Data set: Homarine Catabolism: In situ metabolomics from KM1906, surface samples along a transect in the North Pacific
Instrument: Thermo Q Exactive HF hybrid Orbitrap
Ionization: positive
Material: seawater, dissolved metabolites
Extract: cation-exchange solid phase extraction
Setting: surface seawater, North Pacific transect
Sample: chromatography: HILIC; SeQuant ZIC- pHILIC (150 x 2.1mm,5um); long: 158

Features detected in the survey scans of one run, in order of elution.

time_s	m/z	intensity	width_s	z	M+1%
1008	97.051	2.5e4	16	-	-
1008	124.040	2.2e4	36	-	-
1008	213.077	1.9e4	22	-	-
1008	135.066	1.9e4	11	-	-
1008	117.102	1.8e4	43	-	-
1008	477.869	1.6e4	7	-	-
1009	107.061	2.6e4	19	-	-
1009	108.045	2.2e4	24	-	-
1009	117.066	1.6e4	27	-	-
1009	266.914	2.0e4	69	-	-
1009	604.821	1.9e4	101	-	-
1010	86.097	2.9e4	19	-	-
1010	124.041	1.8e4	60	-	-
1010	162.984	1.7e4	8	-	-
1011	404.858	1.8e4	59	-	-
1011	197.153	1.8e4	18	-	-
1011	452.881	1.7e4	15	-	-
1012	72.045	1.6e4	13	-	-
1013	228.105	1.7e4	115	-	-
1013	156.077	1.6e4	8	-	-
1013	97.084	1.6e4	8	-	-
1014	582.838	3.7e4	102	-	-
1014	162.907	2.0e4	14	-	-
1015	200.968	1.8e4	58	-	-
1015	460.854	1.6e4	36	-	-
1016	210.196	1.7e4	36	-	-
1016	279.903	1.6e4	52	-	-
1016	84.058	1.6e4	13	-	-
1017	77.039	4.3e4	16	-	-
1018	277.098	2.1e4	82	-	-
1018	249.185	1.7e4	38	-	-
1019	521.875	1.7e4	42	-	-
1021	397.915	5.5e4	181	-	-
1021	356.279	1.9e4	73	-	-
1021	289.248	1.6e4	16	-	-
1022	462.146	1.9e4	14	-	-
1022	82.053	1.6e4	19	-	-
1022	340.348	1.6e4	36	-	-
1023	382.877	6.8e4	182	-	-
1024	127.112	1.9e4	31	-	-
1024	506.852	1.9e4	9	-	-
1024	125.060	1.7e4	9	-	-
1025	157.122	1.7e4	62	-	-
1026	323.910	2.1e4	165	-	-
1027	402.884	3.7e4	159	-	-
1027	78.956	2.8e4	86	-	-
1027	213.279	1.6e4	25	-	-
1028	229.199	2.0e4	138	-	-
1029	89.060	1.7e4	62	-	-
1030	120.972	2.7e4	51	-	-
1030	482.836	2.4e4	41	-	-
1033	476.891	1.8e4	36	-	-
1033	232.114	1.6e4	18	-	-
1034	399.891	6.7e4	185	-	-
1034	321.913	3.5e4	110	-	-
1035	125.107	1.7e4	90	-	-
1035	129.957	1.7e4	48	-	-
1036	104.107	1.7e4	9	-	-
1037	186.952	2.9e4	50	-	-
1038	250.051	2.6e4	84	-	-
1038	164.971	1.7e4	26	-	-
1039	344.892	2.6e4	38	-	-
1039	84.058	1.6e4	16	-	-
1040	240.918	3.3e4	60	-	-
1041	383.876	1.9e4	40	-	-
1042	375.937	1.7e4	48	-	-
1042	477.868	1.7e4	32	-	-
1043	384.403	1.6e4	134	-	-
1044	275.928	1.7e4	25	-	-
1045	422.869	5.2e4	184	1	22
1045	220.925	4.5e4	45	-	-
1045	97.051	1.6e4	28	-	-
1046	112.062	9.2e4	25	-	-
1046	207.018	2.5e4	59	-	-
1046	479.863	2.3e4	83	-	-
1046	268.893	2.0e4	19	-	-
1046	127.112	1.8e4	18	-	-
1046	338.870	1.8e4	46	-	-
1047	401.887	6.3e4	185	-	-
1047	300.885	3.6e4	51	-	-
1047	122.006	3.2e4	92	-	-
1047	137.057	2.4e4	5	-	-
1048	203.955	4.2e4	58	-	-
1048	214.984	2.0e4	22	-	-
1049	162.929	6.6e4	57	-	-
1049	164.920	3.5e4	25	-	-
1049	274.910	1.9e4	21	-	-
1049	93.045	1.9e4	94	-	-
1050	144.927	8.1e4	66	-	-
1050	96.958	5.7e4	61	-	-
1050	186.944	3.3e4	29	-	-
1050	208.934	2.4e4	52	-	-
1050	452.880	2.1e4	31	-	-
1050	169.086	1.9e4	13	-	-
1050	316.970	1.9e4	9	-	-
1050	242.907	1.7e4	34	-	-
1050	157.086	1.6e4	72	-	-
1050	211.169	1.6e4	35	-	-
1051	202.921	7.2e4	53	-	-
1051	136.950	2.9e4	43	-	-
1052	423.903	1.6e4	9	-	-
1053	168.946	6.3e4	54	-	-
1053	234.918	5.6e4	52	-	-
1053	142.948	5.4e4	60	-	-
1053	140.959	4.0e4	74	-	-
1053	99.067	2.4e4	155	-	-
1053	261.121	2.0e4	8	-	-
1053	335.978	1.9e4	19	-	-
1054	70.041	1.6e4	13	-	-
1054	195.122	1.6e4	69	-	-
1054	77.039	4.2e4	45	-	-
1055	164.930	3.9e4	47	-	-
1057	124.041	1.9e4	40	-	-
1058	127.087	1.9e4	5	-	-
1060	640.786	2.5e4	27	-	-
1061	341.862	3.3e4	15	-	-
1061	322.826	2.7e4	26	-	-
1061	209.154	1.6e4	33	-	-
1062	347.878	7.9e4	21	-	-
1062	562.809	2.6e4	15	-	-
1062	522.817	2.1e4	19	-	-
1063	568.733	5.7e4	17	-	-
1063	344.929	3.1e4	15	-	-
1063	520.355	2.9e4	20	-	-
1063	521.818	2.6e4	13	-	-
1063	352.936	2.1e4	18	-	-
1063	151.096	2.0e4	5	-	-
1063	178.123	1.9e4	115	-	-
1063	144.081	1.8e4	35	-	-
1063	369.860	1.8e4	12	-	-
1063	195.088	1.7e4	66	-	-
1063	108.045	1.6e4	35	-	-
1064	307.946	1.0e5	22	-	-
1064	128.071	1.8e4	27	-	-
1064	531.885	1.6e4	8	-	-
1065	788.810	2.8e4	9	-	-
1065	286.874	2.1e4	18	-	-
1065	228.105	1.7e4	19	-	-
1066	298.959	3.9e4	10	-	-
1066	516.863	3.9e4	10	-	-
1066	319.880	3.2e4	18	-	-
1066	535.782	2.4e4	10	-	-
1066	439.884	1.9e4	14	-	-
1066	337.890	1.6e4	10	-	-
1066	416.373	1.6e4	28	-	-
1066	323.941	1.6e4	7	-	-
1067	536.840	1.1e5	9	-	-
1067	502.786	9.0e4	10	-	-
1067	278.862	6.2e4	15	-	-
1067	793.765	5.3e4	9	-	-
1067	597.791	5.3e4	9	-	-
1067	592.835	4.0e4	11	-	-
1067	547.845	3.9e4	11	-	-
1067	624.728	2.8e4	12	-	-
1067	157.122	1.9e4	29	-	-
1067	89.060	1.7e4	42	-	-
1067	112.095	1.6e4	30	-	-
1067	497.831	1.1e5	10	-	-
1067	776.739	9.9e4	9	-	-
1067	362.847	8.0e4	23	-	-
1067	781.694	5.5e4	10	-	-
1067	798.721	5.1e4	9	-	-
1067	754.757	5.1e4	10	-	-
1067	771.784	5.0e4	9	-	-
1067	264.892	3.5e4	19	-	-
1067	803.676	2.9e4	12	-	-
1067	544.798	2.4e4	23	-	-
1067	540.741	2.2e4	12	-	-
1067	325.885	2.1e4	23	-	-
1067	139.050	1.9e4	26	-	-
1068	360.906	1.1e5	18	-	-
1068	285.964	7.1e4	17	-	-
1068	569.827	4.0e4	13	-	-
1068	542.890	3.4e4	12	-	-
1068	602.746	3.4e4	12	-	-
1068	357.892	3.3e4	20	-	-
1068	384.829	2.8e4	22	-	-
1068	590.715	2.4e4	12	-	-
1068	759.713	2.4e4	7	-	-
1068	302.990	2.3e4	14	-	-
1068	234.133	2.2e4	33	-	-
1068	786.650	2.1e4	9	-	-
1068	183.138	1.9e4	8	-	-
1069	808.631	3.1e4	9	-	-
1069	258.930	2.7e4	17	-	-
1069	517.861	2.6e4	14	-	-
1069	170.154	1.9e4	43	-	-
1069	581.760	1.8e4	13	-	-
1070	300.844	5.9e4	20	-	-
1070	77.039	4.0e4	14	-	-
1070	303.903	2.3e4	22	-	-
1070	366.911	2.3e4	20	-	-
1070	363.844	2.2e4	20	-	-
1070	562.721	2.0e4	12	-	-
1070	574.825	1.9e4	11	-	-
1070	579.780	1.8e4	12	-	-
1071	90.055	1.9e4	17	-	-
1071	230.175	1.8e4	91	-	-
1072	662.768	2.4e4	30	-	-
1073	382.888	4.1e4	20	-	-
1075	328.834	6.8e4	24	-	-
1075	584.791	2.3e4	31	-	-
1075	213.279	1.9e4	127	-	-
1075	369.860	1.7e4	11	-	-
1075	209.153	1.6e4	13	-	-
1076	480.817	2.7e4	10	-	-
1076	539.843	1.8e4	20	-	-
1077	435.950	1.7e4	53	-	-
1077	127.087	1.6e4	35	-	-
1080	373.949	1.6e4	8	-	-
1080	300.928	2.5e4	36	-	-
1080	124.041	2.2e4	10	-	-
1080	440.906	2.2e4	31	-	-
1081	475.893	2.5e4	52	-	-
1081	362.928	2.1e4	61	-	-
1082	77.039	3.2e4	4	-	-
1083	522.872	2.0e4	14	-	-
1083	164.970	1.6e4	58	-	-
1083	119.040	1.6e4	14	-	-
1084	367.094	5.8e4	29	-	-
1084	120.081	2.0e4	21	-	-
1084	182.027	1.8e4	68	-	-
1084	101.079	1.7e4	90	-	-
1084	84.045	1.6e4	36	-	-
1085	95.061	9.0e4	16	-	-
1085	96.056	5.9e4	9	-	-
1085	120.056	5.5e4	10	-	-
1085	85.051	4.6e4	16	-	-
1085	123.055	4.4e4	16	-	-
1085	137.057	4.1e4	8	-	-
1085	159.022	3.7e4	8	-	-
1085	113.046	3.1e4	13	-	-
1085	334.089	2.4e4	6	-	-
1085	70.041	2.2e4	21	-	-
1085	107.061	2.1e4	16	-	-
1085	108.045	2.1e4	10	-	-
1085	124.039	1.8e4	12	-	-
1085	86.097	1.8e4	15	-	-
1086	144.081	1.7e4	38	-	-
1086	100.051	1.6e4	27	-	-
1087	97.051	2.3e4	13	-	-
1087	214.984	1.9e4	53	-	-
1087	106.065	1.9e4	19	-	-
1087	123.081	1.8e4	64	-	-
1088	404.858	1.9e4	17	-	-
1088	216.159	1.8e4	43	-	-
1088	125.107	1.8e4	24	-	-
1088	232.114	1.8e4	21	-	-
1088	582.838	1.7e4	47	-	-
1089	393.957	2.0e4	27	-	-
1089	211.061	1.8e4	24	-	-
1090	473.897	2.1e4	25	-	-
1090	136.076	1.9e4	35	-	-
1091	261.143	1.9e4	128	-	-
1091	105.070	1.9e4	160	-	-
1095	476.891	2.1e4	37	-	-
1095	179.064	2.0e4	17	-	-
1095	265.177	1.7e4	63	-	-
1095	173.081	1.6e4	17	-	-
1095	158.117	1.6e4	51	-	-
1095	233.122	1.6e4	20	-	-
1095	208.127	1.6e4	50	-	-
1096	354.925	1.0e5	12	-	-
1096	386.818	6.8e4	12	-	-
1096	392.960	2.7e4	47	-	-
1096	193.002	2.4e4	47	-	-
1096	387.912	1.8e4	6	-	-
1096	334.089	1.7e4	13	-	-
1097	399.846	1.6e4	7	-	-
1097	140.107	1.6e4	5	-	-
1098	420.832	1.9e4	14	-	-
1099	408.800	3.1e4	8	-	-
1099	213.077	2.1e4	27	-	-
1099	227.254	1.9e4	19	-	-
1099	430.782	1.8e4	8	-	-
1099	153.127	1.8e4	40	-	-
1099	166.050	1.6e4	61	-	-
1099	380.896	1.6e4	4	-	-
1100	359.881	7.8e4	12	-	-
1100	442.814	2.1e4	13	-	-
1101	139.988	3.2e4	48	-	-
1101	600.849	1.9e4	38	-	-
1101	464.795	1.7e4	11	-	-
1103	60.058	3.4e4	45	-	-
1103	552.871	2.2e4	140	-	-
1103	200.968	2.0e4	46	-	-
1103	209.153	1.6e4	40	-	-
1104	128.071	2.0e4	21	-	-
1106	383.876	1.8e4	40	-	-
1107	518.901	1.8e4	69	-	-
1107	373.949	1.6e4	7	-	-
1108	323.910	2.0e4	57	-	-
1110	77.039	4.9e4	35	-	-
1112	356.279	2.1e4	51	-	-
1115	477.869	1.8e4	35	-	-
1115	307.946	1.6e4	14	-	-
1116	416.373	1.6e4	6	-	-
1123	212.212	1.6e4	64	-	-
1124	232.114	1.7e4	9	-	-
1125	175.119	2.8e4	35	-	-
1125	123.081	1.6e4	33	-	-
1127	500.890	1.6e4	57	-	-
1129	421.872	1.6e4	23	-	-
1130	93.045	1.6e4	38	-	-
1133	108.045	2.1e4	62	-	-
1133	75.094	1.6e4	20	-	-
1133	125.060	1.6e4	21	-	-
1134	97.040	6.8e4	24	-	-
1134	85.051	5.7e4	19	-	-
1134	120.056	5.3e4	18	-	-
1134	395.919	4.8e4	51	-	-
1134	159.022	3.7e4	9	-	-
1134	123.055	3.7e4	12	-	-
1134	107.061	2.8e4	7	-	-
1134	457.879	2.5e4	140	-	-
1134	70.041	2.4e4	24	-	-
1134	67.042	2.1e4	137	-	-
1134	120.081	2.1e4	18	-	-
1134	86.097	1.9e4	21	-	-
1135	86.061	1.1e5	304	-	-
1135	127.073	4.0e4	10	-	-
1135	69.045	4.0e4	13	-	-
1135	106.065	2.0e4	12	-	-
1135	164.971	1.6e4	10	-	-
1136	157.086	1.6e4	18	-	-
1137	211.169	1.6e4	14	-	-
1138	144.081	2.3e4	15	-	-
1138	228.105	2.1e4	83	-	-
1138	135.066	1.8e4	30	-	-
1138	340.866	1.8e4	12	-	-
1138	333.055	1.6e4	42	-	-
1138	72.045	1.6e4	64	-	-
1138	125.107	1.6e4	36	-	-
1139	340.267	2.0e4	34	-	-
1139	178.122	1.7e4	47	-	-
1139	211.061	1.6e4	13	-	-
1139	251.985	1.9e4	26	-	-
1139	229.199	1.8e4	50	-	-
1139	582.838	1.7e4	22	-	-
1140	151.096	1.8e4	109	-	-
1141	166.064	2.2e4	106	-	-
1141	234.133	1.9e4	91	-	-
1141	136.076	1.6e4	43	-	-
1141	560.814	1.6e4	8	-	-
1143	261.143	1.7e4	35	-	-
1145	344.892	2.5e4	98	-	-
1145	104.107	1.6e4	20	-	-
1146	227.254	1.8e4	36	-	-
1147	127.087	1.8e4	60	-	-
1148	195.088	1.9e4	51	-	-
1148	173.081	1.6e4	46	-	-
1148	198.944	1.6e4	9	-	-
1150	141.051	5.6e4	190	-	-
1150	346.982	1.8e4	19	-	-
1152	77.039	4.7e4	36	-	-
1153	476.890	1.7e4	6	-	-
1154	170.154	1.9e4	48	-	-
1154	185.154	1.8e4	87	-	-
1154	261.121	1.9e4	77	-	-
1154	416.861	1.6e4	17	-	-
1155	117.066	1.6e4	34	-	-
1159	500.890	1.9e4	8	-	-
1160	100.025	1.8e4	41	-	-
1160	251.985	1.7e4	7	-	-
1160	214.905	1.6e4	53	-	-
1162	340.882	2.0e4	10	-	-
1162	318.900	1.8e4	14	-	-
1163	398.913	2.5e4	33	-	-
1163	172.116	1.7e4	22	-	-
1164	456.882	2.1e4	36	-	-
1168	136.021	8.4e4	662	-	-
1168	172.097	1.9e4	25	-	-
1168	294.972	1.9e4	55	-	-
1171	130.958	1.8e4	23	-	-
1172	197.153	1.9e4	8	-	-
1172	346.982	1.7e4	29	-	-
1172	311.945	1.6e4	11	-	-
1173	582.838	1.8e4	24	-	-
1173	261.121	1.7e4	9	-	-
1177	240.142	2.0e4	37	-	-
1178	123.117	3.3e4	191	-	-
1178	620.780	1.7e4	10	-	-
1178	111.044	1.6e4	10	-	-
1181	249.185	1.9e4	141	-	-
1181	316.188	1.8e4	34	-	-
1182	179.063	2.3e4	33	-	-
1182	217.950	1.7e4	80	-	-
1183	125.060	1.6e4	20	-	-
1184	600.849	1.8e4	27	-	-
1185	111.117	1.6e4	47	-	-
1189	232.114	1.6e4	14	-	-
1191	93.041	1.6e4	28	-	-
1193	480.858	1.9e4	63	-	-
1193	227.256	1.8e4	8	-	-
1193	582.838	1.7e4	24	-	-
1194	130.958	1.8e4	22	-	-
1194	421.873	1.6e4	87	-	-
1195	381.880	1.8e4	170	-	-
1195	182.027	1.6e4	58	-	-
1196	136.112	1.6e4	6	-	-
